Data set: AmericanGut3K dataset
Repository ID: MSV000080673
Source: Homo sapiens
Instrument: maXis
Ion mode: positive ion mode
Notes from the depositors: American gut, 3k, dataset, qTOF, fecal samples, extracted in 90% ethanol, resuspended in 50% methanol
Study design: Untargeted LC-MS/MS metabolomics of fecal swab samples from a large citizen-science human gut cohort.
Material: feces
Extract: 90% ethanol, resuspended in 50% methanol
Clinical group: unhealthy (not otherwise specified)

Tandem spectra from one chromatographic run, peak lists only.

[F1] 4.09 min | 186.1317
181.1251 | 245,
168.1055 | 59,
166.0013 | 59,
163.1143 | 1000,
146.1058 | 141,
145.1033 | 414,
144.9980 | 49,
143.9762 | 61,
127.0914 | 256,
124.0869 | 46,
98.9849 | 97,
86.0920 | 84,
84.9578 | 159,
75.0277 | 84

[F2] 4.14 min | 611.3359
611.3419 | 150,
609.3580 | 83,
608.2892 | 78,
586.9496 | 57,
582.6055 | 48,
569.1422 | 52,
547.7513 | 61,
485.2477 | 81,
484.2424 | 115,
441.9983 | 52,
413.2291 | 48,
394.0791 | 54,
377.8879 | 74,
360.1350 | 81,
358.7327 | 59,
320.1506 | 46,
317.1643 | 65,
308.1958 | 48,
306.1790 | 48,
305.1862 | 146,
304.1778 | 155,
303.1668 | 159,
301.8296 | 59,
292.8753 | 50,
287.1409 | 161,
240.1375 | 52,
230.9868 | 52,
219.1280 | 91,
203.1339 | 46,
180.1004 | 1000,
175.0000 | 57,
162.0891 | 54,
156.1008 | 65,
148.0742 | 65,
130.0649 | 57,
124.0693 | 46

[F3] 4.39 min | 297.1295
297.1273 | 1000,
295.1398 | 141,
291.9641 | 94,
279.9314 | 88,
273.1209 | 82,
264.0125 | 126,
260.2073 | 88,
254.8679 | 57,
238.1069 | 60,
237.1041 | 97,
233.2253 | 66,
232.1303 | 72,
216.9734 | 50,
192.9510 | 101,
185.0589 | 66,
169.0217 | 160,
155.1085 | 79,
153.0836 | 53,
139.0750 | 72,
137.0912 | 60,
128.0564 | 72,
124.0763 | 79,
121.0628 | 88,
97.9895 | 72,
95.0830 | 217,
77.0411 | 91

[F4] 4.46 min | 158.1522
158.1517 | 1000,
134.0455 | 68,
131.9723 | 46,
118.0569 | 44,
115.9614 | 133,
113.0752 | 65,
102.0885 | 123,
92.9462 | 73,
76.9247 | 48

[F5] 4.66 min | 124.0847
124.0853 | 1000,
116.9591 | 64,
111.0145 | 55

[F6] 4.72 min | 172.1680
172.1674 | 1000,
152.9666 | 87,
149.9360 | 58,
132.0021 | 53,
131.9312 | 90,
114.0918 | 84,
84.9598 | 77,
78.9888 | 71

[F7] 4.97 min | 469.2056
469.1994 | 1000,
467.2196 | 596,
462.6560 | 33,
445.1615 | 34,
421.1948 | 47,
409.1808 | 81,
407.1966 | 80,
406.1594 | 43,
387.1746 | 36,
379.1676 | 33,
374.1496 | 29,
367.3105 | 53,
367.1670 | 40,
353.1228 | 29,
349.1605 | 60,
298.2070 | 41,
298.1808 | 54,
296.9440 | 39,
289.1265 | 30,
289.0864 | 36,
280.2572 | 29,
273.0349 | 34,
242.9710 | 46,
229.1559 | 53,
229.1182 | 36,
227.1399 | 31,
187.1512 | 89,
154.9388 | 29,
148.1230 | 50,
147.1151 | 223,
135.1144 | 56,
119.0871 | 63,
105.0629 | 33,
101.0554 | 37,
85.0711 | 31,
81.0681 | 39

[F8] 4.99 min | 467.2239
467.2192 | 1000,
465.3065 | 53,
465.2076 | 86,
449.2870 | 64,
443.1034 | 70,
433.9952 | 78,
429.2881 | 51,
418.1547 | 51,
411.1597 | 67,
409.1489 | 94,
408.2107 | 56,
407.2007 | 158,
404.1527 | 70,
398.1695 | 51,
378.2122 | 70,
360.1668 | 72,
353.9525 | 72,
350.1608 | 56,
340.9169 | 59,
329.0736 | 110,
287.1696 | 75,
228.1464 | 104,
227.1360 | 64,
219.0997 | 70,
207.1161 | 48,
205.1571 | 102,
205.0153 | 56,
172.0902 | 59,
171.1380 | 72,
148.1211 | 67,
147.1166 | 120,
145.1001 | 70,
121.0991 | 86,
115.9551 | 64,
107.0845 | 128,
106.0746 | 53

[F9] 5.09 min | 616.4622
616.4560 | 1000,
614.3913 | 238,
590.9903 | 252,
579.3531 | 231,
539.9963 | 435,
532.2081 | 272,
477.9885 | 442,
455.9775 | 531,
442.2156 | 265,
415.9738 | 231,
412.1285 | 245,
393.9728 | 599,
373.9574 | 476,
334.1817 | 218,
331.9500 | 830,
327.2608 | 245,
311.9499 | 395,
291.1949 | 231,
287.9536 | 714,
274.9393 | 265,
269.9343 | 374,
254.9255 | 265,
248.9831 | 286,
247.9312 | 626,
246.9150 | 367,
243.9404 | 442,
237.1388 | 218,
233.1718 | 401,
229.9223 | 605,
227.9239 | 803,
225.9292 | 422,
212.9121 | 361,
208.9724 | 238,
188.9864 | 218,
185.9466 | 279,
175.1295 | 612

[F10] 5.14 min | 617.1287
617.1302 | 685,
602.0109 | 150,
558.0203 | 453,
540.0077 | 1000,
477.9899 | 375,
475.9935 | 369,
455.9831 | 247,
415.9627 | 262,
413.9745 | 278,
393.9701 | 534,
373.9627 | 231,
352.9427 | 294,
351.9614 | 375,
336.9342 | 153,
333.9459 | 166,
331.9518 | 372,
329.9536 | 228,
291.9411 | 156,
290.9268 | 288,
289.9410 | 516,
288.9281 | 153,
287.9463 | 678,
274.9319 | 269,
269.9346 | 416,
267.9382 | 184,
248.9164 | 172,
247.9291 | 353,
246.9166 | 381,
245.9369 | 547,
244.9219 | 175,
243.9368 | 166,
228.9100 | 306,
227.9231 | 219,
207.9516 | 216,
206.9632 | 228,
204.9755 | 156

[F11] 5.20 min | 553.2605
553.2681 | 1000,
533.8273 | 140,
515.1597 | 85,
496.2179 | 116,
495.8348 | 96,
494.2390 | 106,
493.2374 | 215,
491.2276 | 188,
479.0148 | 99,
478.4964 | 106,
472.9298 | 92,
471.1174 | 85,
436.2031 | 96,
435.1963 | 82,
433.2213 | 276,
415.7625 | 102,
411.2426 | 85,
388.8661 | 78,
346.0041 | 167,
290.1696 | 89,
265.0852 | 106,
234.9071 | 123,
233.1612 | 123,
232.1827 | 96,
231.8509 | 89,
231.1737 | 85,
213.1135 | 92,
189.1278 | 75,
189.0629 | 85,
178.1353 | 123,
173.1273 | 198,
164.9290 | 75,
145.0970 | 116,
117.0644 | 113,
116.0636 | 96,
95.0831 | 82

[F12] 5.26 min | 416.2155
416.2144 | 47,
396.1662 | 11,
391.1433 | 32,
374.1542 | 14,
352.1131 | 11,
337.1097 | 12,
282.1404 | 19,
281.1389 | 13,
222.9688 | 15,
213.9640 | 12,
201.9826 | 14,
199.1177 | 13,
189.0129 | 13,
175.1051 | 14,
157.9753 | 16,
148.0714 | 11,
148.0403 | 14,
147.1106 | 11,
147.0673 | 40,
136.0666 | 11,
135.0795 | 244,
135.0334 | 11,
129.0521 | 21,
121.0875 | 14,
120.0863 | 119,
119.0844 | 1000,
117.0669 | 12,
107.0817 | 56,
103.0491 | 12,
91.0525 | 19,
87.0428 | 13,
81.0310 | 15

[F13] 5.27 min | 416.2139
416.2150 | 21,
414.1591 | 12,
400.6513 | 31,
392.6631 | 23,
391.1543 | 26,
374.1649 | 16,
373.1335 | 13,
330.2571 | 12,
296.1214 | 16,
281.1412 | 21,
273.2163 | 11,
264.1969 | 17,
259.0935 | 15,
255.2056 | 11,
250.0137 | 17,
225.1201 | 13,
223.9841 | 11,
203.1151 | 18,
190.1626 | 13,
175.1367 | 14,
161.0846 | 14,
152.0771 | 15,
147.0627 | 37,
143.0849 | 12,
135.0791 | 138,
133.0884 | 11,
133.0642 | 18,
130.9693 | 12,
127.0385 | 28,
121.0989 | 12,
120.0880 | 118,
119.0840 | 1000,
107.0834 | 22,
104.0449 | 13,
93.0690 | 13,
76.0161 | 21

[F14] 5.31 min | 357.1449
357.1424 | 1000,
297.0363 | 70,
263.9680 | 75,
221.0406 | 85,
172.0150 | 47,
147.1160 | 57

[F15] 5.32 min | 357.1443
355.2417 | 500,
339.0164 | 591,
332.1885 | 546,
331.1996 | 568,
321.2129 | 455,
314.1956 | 387,
309.1050 | 659,
292.8410 | 409,
283.1786 | 637,
245.1486 | 477,
231.1027 | 523,
227.1443 | 591,
220.1462 | 477,
212.0753 | 409,
211.0815 | 773,
192.9744 | 523,
183.1058 | 841,
151.1164 | 409,
151.0744 | 523,
123.0972 | 637,
85.1021 | 1000

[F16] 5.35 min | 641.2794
641.2766 | 1000,
639.2954 | 488,
599.5102 | 64,
582.2659 | 223,
581.2439 | 203,
579.2791 | 131,
575.1418 | 84,
521.2316 | 136,
519.2630 | 61,
502.0831 | 70,
493.6044 | 67,
490.1791 | 109,
473.0763 | 86,
462.2154 | 67,
461.2126 | 164,
428.1734 | 61,
405.1537 | 84,
396.2133 | 86,
377.1692 | 81,
370.2772 | 61,
357.1433 | 120,
351.1215 | 72,
343.1594 | 89,
343.1255 | 153,
330.2018 | 84,
313.1923 | 72,
259.1759 | 67,
217.1545 | 59,
199.1490 | 136,
191.1507 | 67,
182.1084 | 95,
149.1309 | 72,
147.1129 | 70,
128.0610 | 92,
121.0989 | 86,
101.0586 | 103

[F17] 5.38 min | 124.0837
124.0853 | 1000,
113.9621 | 113,
99.9284 | 66

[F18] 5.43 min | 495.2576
495.2503 | 1000,
493.2303 | 232,
491.7514 | 93,
475.0157 | 82,
461.3279 | 113,
453.1454 | 82,
453.0521 | 68,
452.1726 | 82,
451.1516 | 73,
449.1841 | 73,
448.2898 | 71,
446.1339 | 79,
442.1940 | 127,
437.1937 | 82,
435.2364 | 189,
415.2383 | 88,
406.1605 | 73,
387.1435 | 102,
385.1381 | 73,
377.1991 | 161,
375.2119 | 232,
369.1484 | 195,
352.1197 | 65,
351.1337 | 110,
348.9992 | 71,
281.2093 | 79,
240.9779 | 71,
203.1220 | 62,
198.0105 | 71,
175.1463 | 167,
167.1040 | 68,
145.1023 | 88,
135.1139 | 85,
121.0988 | 68,
119.0828 | 203,
117.0687 | 206

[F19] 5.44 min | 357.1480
357.1448 | 1000,
355.2376 | 154,
342.2380 | 39,
339.1219 | 71,
316.2491 | 49,
315.1985 | 64,
314.1862 | 41,
310.0933 | 47,
288.9142 | 66,
285.1936 | 47,
247.8989 | 43,
246.9809 | 56,
239.0452 | 49,
230.1037 | 56,
218.8488 | 36,
177.1660 | 54,
173.0143 | 54,
169.0836 | 64,
90.9742 | 56

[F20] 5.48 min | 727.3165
727.3187 | 1000,
725.3477 | 179,
704.2931 | 76,
703.3027 | 137,
684.7786 | 76,
683.4333 | 62,
668.2954 | 219,
667.3185 | 76,
667.2819 | 104,
657.2874 | 64,
607.4402 | 78,
607.2681 | 115,
606.3214 | 92,
550.1793 | 109,
544.2661 | 87,
534.5842 | 106,
498.9278 | 62,
413.2664 | 81,
411.2335 | 90,
411.1311 | 109,
383.1658 | 84,
370.9224 | 104,
347.1669 | 62,
305.1400 | 64,
301.1545 | 81,
285.1838 | 67,
255.1559 | 67,
242.1974 | 59,
242.0312 | 78,
225.1631 | 137,
222.0111 | 73,
197.1234 | 59,
163.1145 | 106,
156.0970 | 104,
143.0831 | 62,
131.0854 | 165

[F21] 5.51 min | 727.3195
727.3162 | 1000,
725.4094 | 80,
725.3375 | 401,
725.2704 | 99,
722.3052 | 80,
715.7034 | 131,
713.0668 | 80,
703.3009 | 141,
690.3337 | 90,
669.0536 | 74,
668.2906 | 80,
667.2926 | 199,
666.3116 | 99,
665.3167 | 93,
664.2990 | 77,
614.3066 | 90,
608.2808 | 131,
605.2873 | 144,
574.1479 | 77,
573.2514 | 80,
573.0146 | 93,
548.2889 | 70,
534.2300 | 67,
487.2283 | 228,
373.1728 | 74,
345.2061 | 109,
301.0149 | 96,
264.1865 | 74,
230.0297 | 70,
143.0811 | 87,
142.0784 | 103,
137.0982 | 96,
123.0790 | 67,
113.0629 | 112,
110.0722 | 109,
81.0724 | 106

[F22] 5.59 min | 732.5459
732.5558 | 1000,
728.8118 | 337,
723.8350 | 250,
698.0533 | 225,
685.0193 | 238,
675.4285 | 350,
671.1198 | 312,
647.3289 | 238,
633.4047 | 275,
632.4175 | 250,
596.0028 | 488,
520.2444 | 300,
505.1709 | 250,
489.3303 | 288,
464.2212 | 375,
433.6851 | 225,
420.1862 | 312,
387.1647 | 288,
378.2242 | 325,
361.1948 | 238,
345.1847 | 312,
311.1451 | 225,
301.1522 | 275,
297.1793 | 288,
279.9659 | 238,
271.1524 | 238,
227.1699 | 325,
225.7834 | 300,
221.0031 | 400,
175.1285 | 300,
169.1053 | 288,
155.0853 | 387,
149.1292 | 413,
126.0506 | 300,
113.0553 | 312,
81.0687 | 387

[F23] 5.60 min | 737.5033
737.5049 | 1000,
735.3371 | 24,
735.0770 | 22,
734.4921 | 21,
734.4072 | 18,
733.5610 | 36,
728.0736 | 15,
717.3178 | 43,
716.2950 | 21,
703.4011 | 27,
693.0170 | 14,
675.1779 | 14,
664.1010 | 16,
661.4448 | 14,
656.1389 | 18,
655.3141 | 17,
646.7493 | 21,
644.7786 | 18,
637.4102 | 18,
610.0560 | 23,
559.2544 | 16,
553.7559 | 22,
509.5777 | 22,
503.9002 | 23,
501.1437 | 15,
468.5057 | 26,
461.3041 | 25,
424.2642 | 14,
418.1856 | 17,
401.1649 | 14,
365.1461 | 16,
357.1458 | 26,
319.1612 | 21,
273.9858 | 14,
255.1508 | 15,
81.0310 | 14

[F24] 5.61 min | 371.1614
371.1599 | 1000,
369.2460 | 48,
355.1975 | 53,
346.2095 | 69,
329.1102 | 42,
321.0262 | 93,
312.3225 | 42,
305.1631 | 61,
285.1388 | 45,
268.2617 | 50,
267.2059 | 80,
250.9386 | 53,
228.0826 | 64,
219.2008 | 88,
211.0355 | 77,
176.1129 | 69,
173.0929 | 58,
171.0786 | 61,
168.0132 | 58,
123.0772 | 56,
118.0701 | 56,
84.0728 | 82

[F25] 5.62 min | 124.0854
124.0859 | 1000,
79.0536 | 41

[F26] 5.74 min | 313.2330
313.2312 | 1000,
311.1407 | 135,
294.2109 | 74,
292.8177 | 54,
273.2321 | 61,
267.1981 | 74,
247.2037 | 91,
178.9819 | 71,
144.0565 | 77,
139.0739 | 54,
123.1170 | 115,
107.0831 | 81,
81.0339 | 108

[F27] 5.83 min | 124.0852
124.0854 | 1000,
83.0560 | 78,
80.0468 | 61

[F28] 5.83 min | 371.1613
371.1635 | 1000,
362.1970 | 52,
353.2714 | 94,
341.3791 | 48,
339.7955 | 55,
338.3521 | 94,
328.1895 | 64,
327.1971 | 58,
253.0629 | 61,
223.2038 | 73,
154.1054 | 67,
147.1142 | 82,
89.0583 | 94

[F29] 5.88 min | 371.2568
371.2616 | 1000,
369.2555 | 83,
360.0019 | 87,
354.3405 | 77,
353.2398 | 141,
349.0012 | 87,
346.2115 | 122,
345.2176 | 67,
335.2377 | 93,
306.9877 | 103,
275.1755 | 74,
257.1007 | 67,
235.1672 | 186,
224.1539 | 74,
199.1533 | 93,
186.1059 | 90,
178.1247 | 99,
175.1069 | 151,
173.1308 | 192,
167.1055 | 93,
163.1035 | 80,
159.1150 | 80,
149.1307 | 125,
149.1020 | 135,
149.0234 | 93,
146.8339 | 112,
137.0897 | 83,
135.1102 | 112,
133.0972 | 77,
133.0284 | 67,
131.0836 | 70,
115.0700 | 99,
109.0597 | 70,
107.0852 | 74,
97.0630 | 70,
91.0537 | 74

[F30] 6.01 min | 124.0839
124.0856 | 1000,
107.0592 | 70,
90.9484 | 107

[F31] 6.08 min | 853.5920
853.5806 | 1000,
849.6246 | 61,
849.4388 | 33,
817.4124 | 48,
807.1647 | 46,
793.4155 | 67,
763.5234 | 38,
755.0880 | 36,
733.3649 | 59,
713.3699 | 38,
712.3867 | 44,
665.0072 | 38,
632.2958 | 38,
624.9476 | 33,
606.1792 | 33,
569.7186 | 65,
553.3141 | 38,
515.3771 | 44,
510.2819 | 59,
494.2526 | 48,
423.0375 | 44,
391.3019 | 59,
385.1878 | 59,
377.0310 | 40,
370.0568 | 119,
340.0089 | 48,
329.1978 | 42,
322.0364 | 54,
246.1875 | 71,
237.1586 | 52,
222.1487 | 56,
221.1288 | 48,
217.9885 | 54,
134.1035 | 56,
133.0830 | 38

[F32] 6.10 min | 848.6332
848.6409 | 1000,
846.5123 | 232,
793.3674 | 222,
785.3199 | 252,
783.3760 | 323,
775.3273 | 273,
770.4018 | 242,
769.8039 | 263,
709.4786 | 232,
621.4069 | 222,
600.1437 | 313,
547.3224 | 263,
493.2608 | 242,
487.1953 | 222,
485.2716 | 252,
469.4011 | 232,
409.8197 | 384,
397.1870 | 263,
385.1721 | 222,
366.2559 | 313,
351.1887 | 333,
349.2616 | 323,
255.2240 | 222,
233.1685 | 475,
228.1039 | 303,
188.1002 | 242,
175.1308 | 525,
154.0210 | 293,
152.1102 | 222,
149.0226 | 293,
140.0654 | 293,
139.0750 | 313,
135.1167 | 313,
117.0924 | 293,
117.0692 | 283,
103.0478 | 222

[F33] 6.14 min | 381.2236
381.2278 | 1000,
379.2542 | 62,
379.1666 | 38,
378.7283 | 48,
359.2293 | 62,
341.2089 | 72,
321.2083 | 167,
311.1862 | 45,
300.2014 | 38,
235.2160 | 74,
209.0835 | 48,
195.0442 | 43,
179.0786 | 60,
173.0780 | 53

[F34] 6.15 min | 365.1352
365.1341 | 1000,
363.2135 | 48,
363.1507 | 61,
357.2847 | 48,
352.2441 | 80,
350.2915 | 58,
263.8804 | 68,
237.0526 | 63,
206.1973 | 53,
202.1201 | 53,
187.9888 | 53,
106.0024 | 75

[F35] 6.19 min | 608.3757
608.3721 | 665,
606.7134 | 102,
603.0225 | 156,
602.6992 | 185,
601.0442 | 181,
550.3096 | 120,
495.2553 | 161,
451.2288 | 102,
407.2028 | 276,
363.1816 | 120,
334.7122 | 102,
311.2015 | 262,
298.1687 | 118,
291.2317 | 245,
276.1549 | 145,
254.1434 | 161,
248.1271 | 111,
247.2058 | 152,
232.1344 | 149,
221.1403 | 231,
210.1180 | 124,
188.1016 | 256,
177.1107 | 339,
166.0877 | 364,
165.0946 | 108,
161.1188 | 106,
155.0962 | 341,
133.0856 | 692,
131.0676 | 222,
127.1452 | 156,
121.0638 | 174,
117.0874 | 136,
89.0575 | 1000,
87.0416 | 149,
86.1032 | 118,
85.1021 | 220

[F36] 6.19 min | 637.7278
637.7245 | 1000,
636.0709 | 502,
632.3710 | 202,
631.0725 | 283,
630.7310 | 438,
629.0709 | 215,
613.3271 | 197,
609.7062 | 215,
563.6986 | 219,
399.2523 | 262,
391.1923 | 258,
377.7442 | 245,
376.9013 | 232,
333.2240 | 202,
311.2010 | 258,
298.1648 | 249,
297.1748 | 236,
295.6923 | 210,
295.1611 | 300,
247.2026 | 240,
243.1177 | 266,
232.1339 | 339,
225.1244 | 228,
210.1115 | 253,
199.0954 | 215,
177.1113 | 528,
166.0890 | 485,
155.0982 | 223,
147.0793 | 313,
146.0954 | 356,
144.0763 | 219,
133.0798 | 361,
121.0630 | 206,
89.0579 | 566,
87.0451 | 197,
80.0557 | 262

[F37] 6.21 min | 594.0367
594.0279 | 1000,
592.3789 | 354,
592.0480 | 491,
588.6945 | 154,
588.3542 | 283,
588.0275 | 180,
586.7149 | 133,
586.3577 | 159,
539.2828 | 146,
419.2264 | 139,
361.8907 | 165,
333.2084 | 208,
311.2080 | 178,
309.1813 | 178,
301.1583 | 156,
291.2269 | 158,
276.1550 | 167,
272.8233 | 131,
254.1418 | 131,
243.1573 | 130,
232.1294 | 173,
221.1380 | 289,
210.1228 | 167,
199.1162 | 150,
177.1119 | 422,
168.1094 | 146,
166.0907 | 263,
165.0874 | 227,
155.1009 | 135,
144.0767 | 283,
133.0857 | 933,
124.0799 | 154,
121.0638 | 139,
89.0593 | 786

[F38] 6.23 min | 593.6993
593.6925 | 604,
592.0360 | 173,
591.3151 | 203,
588.6883 | 177,
586.7021 | 380,
479.2108 | 163,
451.2303 | 263,
444.5171 | 167,
368.9348 | 157,
333.2144 | 283,
311.2026 | 150,
302.1534 | 160,
301.1512 | 353,
289.1824 | 220,
265.1570 | 167,
258.1461 | 143,
255.1569 | 153,
247.2026 | 147,
221.1343 | 340,
218.1163 | 167,
211.1292 | 197,
193.1103 | 147,
188.1055 | 197,
180.1018 | 253,
177.1110 | 287,
166.0887 | 393,
165.0910 | 213,
133.0844 | 1000,
127.1452 | 167,
124.0801 | 330,
121.0616 | 193,
89.0583 | 687

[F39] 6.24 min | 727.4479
727.4380 | 1000,
725.4578 | 388,
725.3951 | 65,
724.9603 | 649,
723.4728 | 38,
717.4530 | 26,
716.9467 | 86,
716.4426 | 50,
664.9050 | 27,
529.3172 | 26,
451.2278 | 25,
407.2053 | 26,
353.2035 | 24,
333.2148 | 46,
311.2031 | 24,
303.1756 | 24,
292.2361 | 48,
291.2275 | 75,
265.1654 | 45,
254.1405 | 22,
253.1409 | 34,
247.1984 | 41,
243.1544 | 25,
221.1353 | 63,
199.1212 | 33,
191.1078 | 27,
189.1046 | 22,
178.1117 | 24,
177.1090 | 84,
175.0938 | 29,
134.0876 | 26,
133.0853 | 277,
121.0631 | 88,
89.0582 | 119,
87.0441 | 28,
85.1003 | 23

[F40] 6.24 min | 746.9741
746.9729 | 1000,
745.4377 | 56,
745.0048 | 382,
744.5002 | 360,
738.9584 | 123,
738.4543 | 54,
736.4977 | 81,
736.0140 | 50,
735.9739 | 109,
727.4310 | 58,
727.3971 | 55,
495.2607 | 72,
451.2316 | 83,
407.2035 | 56,
397.2534 | 51,
312.1924 | 46,
309.1950 | 60,
291.2297 | 132,
253.1366 | 51,
247.2047 | 161,
245.1873 | 49,
221.1354 | 105,
199.1356 | 84,
177.1111 | 180,
166.0891 | 59,
155.1009 | 123,
147.0784 | 61,
144.0753 | 92,
134.0871 | 65,
133.0839 | 273,
127.1437 | 56,
124.0798 | 56,
121.0644 | 70,
90.0615 | 67,
89.0573 | 286,
85.0995 | 159
